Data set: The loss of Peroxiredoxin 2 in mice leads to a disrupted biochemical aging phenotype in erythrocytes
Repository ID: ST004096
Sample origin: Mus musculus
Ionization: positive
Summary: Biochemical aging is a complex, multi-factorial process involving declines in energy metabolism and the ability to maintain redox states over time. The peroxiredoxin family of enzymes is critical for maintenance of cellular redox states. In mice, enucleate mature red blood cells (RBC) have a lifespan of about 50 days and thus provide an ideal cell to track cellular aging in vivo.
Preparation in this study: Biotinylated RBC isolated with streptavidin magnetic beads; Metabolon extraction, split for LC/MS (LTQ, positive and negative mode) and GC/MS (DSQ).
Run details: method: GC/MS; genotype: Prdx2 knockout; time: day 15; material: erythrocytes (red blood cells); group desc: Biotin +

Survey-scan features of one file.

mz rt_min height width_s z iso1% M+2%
145.3 4.48 1.2e5 1 - - -
84.0 4.48 1.2e5 2 - - -
55.1 4.48 1.2e5 2 - - -
180.1 4.48 1.2e5 1 - - -
101.1 4.48 1.1e5 2 - - -
287.1 4.48 1.0e5 1 1 17 -
286.2 4.48 8.4e4 1 - - -
318.4 4.48 8.3e4 2 - - -
143.5 4.48 8.2e4 2 - - -
99.3 4.48 7.5e4 2 - - -
63.1 4.48 7.4e4 2 - - -
115.1 4.48 7.2e4 2 - - -
198.1 4.48 7.2e4 1 - - -
96.1 4.48 7.1e4 3 - - -
176.2 4.48 7.0e4 2 - - -
58.1 4.48 3.1e5 1 - - -
71.1 4.48 2.8e5 2 - - -
76.1 4.48 2.0e5 1 - - -
144.3 4.48 1.5e5 2 - - -
190.1 4.48 1.4e5 1 - - -
151.1 4.48 1.3e5 2 - - -
133.0 4.48 1.1e5 3 - - -
176.9 4.48 1.1e5 1 - - -
114.1 4.48 8.7e4 2 - - -
87.3 4.48 8.7e4 2 - - -
81.1 4.48 7.3e4 1 - - -
221.3 4.49 7.4e4 2 - - -
225.1 4.49 2.2e5 2 - - -
209.1 4.49 9.5e4 6 - - -
318.0 4.50 1.2e5 2 - - -
86.2 4.51 2.0e5 3 - - -
191.1 4.53 1.3e5 1 - - -
146.0 4.56 7.2e4 3 - - -
130.3 4.59 7.6e4 2 - - -
129.2 4.59 7.4e4 2 - - -
100.1 4.60 8.9e4 2 - - -
68.2 4.61 9.7e4 1 - - -
126.2 4.61 8.9e4 2 - - -
120.1 4.62 1.6e5 3 - - -
218.2 4.62 1.2e5 1 - - -
85.2 4.62 7.4e4 2 - - -
66.1 4.62 3.3e5 1 - - -
145.5 4.62 2.3e5 1 - - -
131.1 4.62 1.6e5 1 - - -
170.1 4.62 1.2e5 4 - - -
219.1 4.62 1.1e5 1 - - -
189.2 4.62 9.8e4 2 - - -
51.1 4.62 9.6e4 2 - - -
144.6 4.62 8.6e4 2 - - -
52.1 4.62 8.0e4 3 - - -
208.8 4.63 8.5e4 3 - - -
96.1 4.63 7.0e4 2 - - -
281.1 4.64 1.4e5 9 - - -
130.0 4.65 1.2e5 1 - - -
206.3 4.65 9.4e4 3 - - -
267.2 4.65 8.4e4 1 - - -
189.9 4.65 7.4e4 2 - - -
70.1 4.66 3.3e5 2 - - -
278.2 4.66 7.9e4 2 1 32 -
193.2 4.66 8.2e4 2 - - -
191.1 4.67 1.2e5 3 - - -
162.9 4.67 7.3e4 1 - - -
203.2 4.70 3.0e5 1 1 20 15
101.2 4.70 2.2e5 1 - - -
71.1 4.70 1.6e5 1 - - -
146.2 4.70 1.3e5 1 - - -
84.1 4.70 1.2e5 1 - - -
61.2 4.70 8.2e4 1 - - -
187.7 4.71 2.5e5 1 - - -
141.4 4.71 1.6e5 2 - - -
115.9 4.71 1.1e5 1 - - -
206.2 4.73 1.1e5 2 - - -
281.1 4.73 9.7e4 5 - - -
206.7 4.75 1.5e5 3 - - -
124.8 4.75 3.4e5 2 - - -
208.1 4.75 1.5e5 6 - - -
250.9 4.75 8.6e4 3 - - -
210.2 4.76 3.2e5 2 1 14 -
192.2 4.76 2.7e5 1 - - -
253.6 4.76 2.4e5 2 - - -
146.2 4.76 2.2e5 2 - - -
92.1 4.76 2.0e5 2 - - -
159.2 4.76 8.9e4 2 - - -
221.2 4.76 8.6e4 2 - - -
265.9 4.76 7.4e4 2 - - -
153.2 4.76 3.0e5 1 - - -
93.1 4.76 1.9e5 2 - - -
267.1 4.76 1.8e5 3 - - -
252.4 4.76 1.6e5 2 - - -
166.1 4.76 1.3e5 2 - - -
175.3 4.76 1.1e5 2 - - -
265.0 4.76 1.0e5 2 - - -
205.0 4.76 8.9e4 1 - - -
152.2 4.76 8.7e4 2 - - -
65.1 4.77 3.4e5 2 - - -
180.2 4.77 3.3e5 1 - - -
105.1 4.77 3.1e5 2 - - -
165.1 4.77 2.9e5 2 - - -
253.2 4.77 2.8e5 2 - - -
94.0 4.77 2.8e5 1 - - -
